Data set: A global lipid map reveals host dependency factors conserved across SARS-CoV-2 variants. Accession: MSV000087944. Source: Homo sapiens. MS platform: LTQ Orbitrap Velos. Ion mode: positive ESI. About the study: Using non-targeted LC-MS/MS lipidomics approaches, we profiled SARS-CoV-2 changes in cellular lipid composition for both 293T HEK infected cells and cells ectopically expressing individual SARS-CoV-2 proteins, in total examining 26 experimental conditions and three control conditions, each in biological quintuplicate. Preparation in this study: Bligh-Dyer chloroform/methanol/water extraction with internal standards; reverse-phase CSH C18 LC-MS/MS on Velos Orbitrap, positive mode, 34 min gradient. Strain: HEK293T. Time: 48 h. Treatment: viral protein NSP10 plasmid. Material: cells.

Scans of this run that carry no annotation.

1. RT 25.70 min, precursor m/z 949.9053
399.674; 100
605.687; 76
606.313; 37

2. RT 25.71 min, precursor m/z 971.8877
971.886; 100
940.071; 63
941.084; 24
954.069; 3
841.062; 3

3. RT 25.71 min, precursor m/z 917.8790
367.333; 100
605.601; 43
917.880; 39
338.307; 9
268.301; 5

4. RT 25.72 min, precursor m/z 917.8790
605.854; 100
899.864; 15

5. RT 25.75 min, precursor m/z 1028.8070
996.970; 100
995.899; 98
764.779; 52
968.985; 31
912.819; 25
946.922; 24
998.974; 23
746.602; 22
792.824; 21
1010.839; 18
969.766; 18
504.459; 17
968.263; 16
679.782; 14

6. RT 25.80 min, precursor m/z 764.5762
746.630; 100
745.644; 62
497.577; 34
748.520; 9
184.053; 7
623.547; 6
674.571; 6
747.537; 6
579.660; 6

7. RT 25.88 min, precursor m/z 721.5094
184.016; 100
397.318; 84
437.377; 72
703.812; 66
702.612; 50
366.407; 38
663.334; 34
595.306; 27
639.383; 27
661.519; 25
364.394; 18
704.661; 17
465.413; 16
357.382; 14

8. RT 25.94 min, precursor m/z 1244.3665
1227.120; 100
896.821; 77
1225.697; 52
925.088; 51
975.913; 47
1163.176; 46
1185.856; 45
694.371; 44
922.808; 43
1112.870; 34
988.721; 26
623.351; 25
880.854; 23
454.389; 18

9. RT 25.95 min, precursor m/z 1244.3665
1227.165; 100
1225.029; 75
896.906; 37
1185.209; 37
1226.143; 32
761.531; 28
532.446; 27
1215.004; 25
1115.798; 24
837.893; 23
1208.440; 21
1106.739; 19
739.714; 19
463.197; 16

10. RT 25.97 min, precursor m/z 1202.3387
299.063; 100
359.030; 92
225.044; 80
355.071; 77
239.096; 62
149.045; 57
221.085; 57
285.011; 44
167.056; 35
415.038; 31
281.052; 31
341.019; 22
344.977; 21
429.091; 14

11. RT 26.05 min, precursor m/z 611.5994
611.605; 100
356.152; 97
593.699; 86
355.059; 74
553.516; 35
283.328; 35
357.150; 23
551.255; 23
326.371; 22
592.759; 18
284.263; 17
469.534; 17
471.478; 14
555.345; 14

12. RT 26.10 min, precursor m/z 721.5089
184.064; 100
703.782; 89
595.462; 77
661.519; 63
702.705; 50
397.385; 49
663.409; 40
437.378; 39
623.420; 33
463.419; 25
520.577; 24
467.439; 23
321.373; 22
589.658; 21

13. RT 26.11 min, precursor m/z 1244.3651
1227.184; 100
1228.020; 69
1186.200; 32
1018.130; 30
1209.332; 29
1164.039; 28
1184.958; 26
912.139; 24
1188.246; 23
923.929; 21
1123.086; 18
814.981; 18
728.793; 17
934.762; 17

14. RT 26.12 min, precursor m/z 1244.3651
1226.146; 100
1227.087; 44
1224.938; 40
922.779; 23
1214.039; 21
1080.484; 19
975.918; 18
1170.613; 18
924.922; 18
1186.254; 17
1113.055; 16
1184.149; 15
1162.095; 15
1176.420; 14

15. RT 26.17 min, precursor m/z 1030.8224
1030.825; 100
766.688; 74
948.796; 54
970.778; 32
504.338; 31
962.684; 28
748.735; 27
971.719; 14
522.398; 13
1012.879; 13
847.835; 10
969.777; 9
972.898; 6
889.751; 6

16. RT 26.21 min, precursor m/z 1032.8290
999.850; 100
974.851; 79
506.292; 52
964.656; 32
768.602; 29
1015.493; 27
973.757; 23
750.630; 23
950.918; 21
749.662; 21
983.799; 19
734.369; 18
571.446; 18
891.773; 17

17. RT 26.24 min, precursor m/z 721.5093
184.068; 100
595.447; 72
703.767; 69
397.347; 68
663.401; 50
661.543; 42
580.681; 33
702.869; 26
704.727; 26
597.512; 23
639.276; 22
437.232; 17
653.083; 16
185.089; 15

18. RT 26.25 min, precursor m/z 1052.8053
146.982; 100
869.739; 85
847.756; 34
993.732; 17
1052.804; 5
467.255; 5

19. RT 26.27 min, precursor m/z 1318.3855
1264.132; 100
954.624; 78
1282.064; 12

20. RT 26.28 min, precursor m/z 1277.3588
355.066; 100
429.067; 64
281.054; 41
503.107; 36
341.040; 35
430.041; 32
356.154; 29
431.163; 29
415.150; 15
505.145; 15
343.076; 15
504.184; 12
325.024; 11
342.047; 11

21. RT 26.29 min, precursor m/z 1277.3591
355.069; 100
429.208; 57
430.160; 44
281.035; 42
503.117; 36
356.071; 31
341.147; 18
504.155; 17
282.176; 16
267.104; 13
342.093; 13
1243.520; 11
324.990; 10
415.209; 8

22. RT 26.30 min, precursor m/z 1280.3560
431.061; 100
355.043; 98
430.047; 84
357.055; 65
429.018; 63
503.186; 57
341.084; 54
505.136; 51
280.995; 49
356.029; 41
343.089; 38
359.047; 37
432.053; 37
504.193; 25

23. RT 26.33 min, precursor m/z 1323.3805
1264.281; 100
1305.940; 55
682.335; 55
1301.476; 46
1287.072; 46
1205.649; 10

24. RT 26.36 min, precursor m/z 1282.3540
431.169; 100
357.139; 65

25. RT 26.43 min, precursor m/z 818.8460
551.606; 100
552.279; 65
605.624; 24

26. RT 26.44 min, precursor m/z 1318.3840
1259.307; 100
1276.962; 97
793.196; 93
1272.682; 82
1300.954; 74
1055.106; 56
1302.308; 54
1229.260; 51
1277.636; 44
1274.417; 43
736.769; 37
896.705; 36
688.261; 31
861.691; 29

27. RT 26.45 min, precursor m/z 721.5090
183.994; 100
703.622; 65
639.418; 48
397.324; 42
702.938; 41
623.521; 34
595.380; 29
663.386; 26
437.227; 26
597.614; 25
185.030; 24
581.321; 24
366.420; 23
704.506; 20

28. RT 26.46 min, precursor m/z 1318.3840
1300.079; 100
1289.548; 66
1268.696; 41
1282.097; 32
1040.229; 30
686.344; 27
1266.911; 27
1273.974; 27
1201.095; 24
1228.195; 24
1110.117; 20
738.391; 20
1282.859; 18
1148.006; 15

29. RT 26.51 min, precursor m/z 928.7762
910.755; 100
911.801; 18
690.735; 13
672.621; 13
645.630; 8
643.704; 7
478.394; 7
796.496; 6
718.657; 5
496.462; 5
646.615; 5
868.762; 5
745.828; 5
671.739; 4

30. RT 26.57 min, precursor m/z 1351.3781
341.076; 100
996.154; 78
503.295; 47
1299.783; 41
617.373; 31
1111.210; 18
1323.950; 15
430.371; 11
631.213; 5
